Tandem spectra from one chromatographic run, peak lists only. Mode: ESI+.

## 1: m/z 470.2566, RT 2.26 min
345.181=100
470.262=32
346.183=22
166.085=19
344.170=8
180.101=6
285.161=6
178.086=5
152.068=4
126.090=4
393.216=3
272.155=3
303.169=3
347.187=3

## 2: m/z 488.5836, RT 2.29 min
196.107=100
474.359=89
178.095=15
197.110=14
128.072=10
277.098=5
437.235=4
251.085=4
253.126=4
207.056=4
161.129=4
110.067=3
180.097=3
393.217=3

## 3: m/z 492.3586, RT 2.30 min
474.357=100
475.360=30
128.069=13
299.236=4
476.364=4
196.108=3
281.226=2
140.105=2

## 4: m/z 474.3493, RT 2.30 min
474.354=100
346.184=50
345.181=24
347.192=18
471.268=14
128.069=11
299.241=10
472.279=10
161.135=8
129.069=7
187.089=6
348.185=6
183.089=6
348.133=6

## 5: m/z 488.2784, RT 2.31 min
196.107=100
178.098=21
474.356=12
197.108=9
184.106=6
180.102=4
128.069=3
110.070=3
393.212=3
437.238=2
140.106=2

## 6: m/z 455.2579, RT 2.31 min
229.049=100
330.180=27
185.059=15
230.055=14
271.148=14
288.172=10
157.062=10
377.099=9
393.115=9
331.188=8
395.126=6
377.134=5
133.065=5
303.165=5

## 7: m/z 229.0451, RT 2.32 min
157.064=100
128.060=34
185.058=28
129.068=19
139.053=17
158.067=15
184.052=14
229.048=13
155.058=11
131.047=11
168.056=7
173.058=7
186.063=6
127.053=5

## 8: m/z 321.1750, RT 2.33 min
150.090=100
108.079=87
136.075=78
168.101=57
178.086=30
137.078=15
126.090=14
196.097=14
151.093=12
233.163=9
261.160=8
109.083=8
93.058=5
200.047=4

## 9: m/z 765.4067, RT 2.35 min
525.292=100
89.059=88
177.110=87
305.159=87
133.084=85
438.238=80
762.413=70
481.268=69
134.088=66
569.311=66
613.337=57
437.229=55
181.047=54
111.040=52

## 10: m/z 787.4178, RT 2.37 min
787.429=100
393.205=18
177.112=17
133.079=13
784.419=11
569.313=11
525.297=11
349.183=10
331.177=10
180.101=10
137.062=10
305.154=9
89.059=9
155.077=8

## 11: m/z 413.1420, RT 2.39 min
367.143=100
368.147=24
107.047=16
261.100=16
294.110=7
369.160=6
252.102=5
248.106=4
262.110=3
108.056=2
295.118=2

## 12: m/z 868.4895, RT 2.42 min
137.022=100
463.201=98
156.081=97
151.038=88
415.084=86
199.104=84
535.155=84
181.080=80
413.166=78
419.111=78
136.073=76
299.094=74
177.109=74
413.137=70

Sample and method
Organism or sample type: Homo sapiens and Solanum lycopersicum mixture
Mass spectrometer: maXis
Study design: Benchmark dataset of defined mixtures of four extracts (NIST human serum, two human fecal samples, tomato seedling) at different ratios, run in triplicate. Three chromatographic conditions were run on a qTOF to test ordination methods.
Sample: serum percent: 0; material: mixture of human serum (NIST SRM 1950), human fecal extracts and tomato seedling extract; extract: 70/30 methanol/water, SPE Oasis HLB
Study: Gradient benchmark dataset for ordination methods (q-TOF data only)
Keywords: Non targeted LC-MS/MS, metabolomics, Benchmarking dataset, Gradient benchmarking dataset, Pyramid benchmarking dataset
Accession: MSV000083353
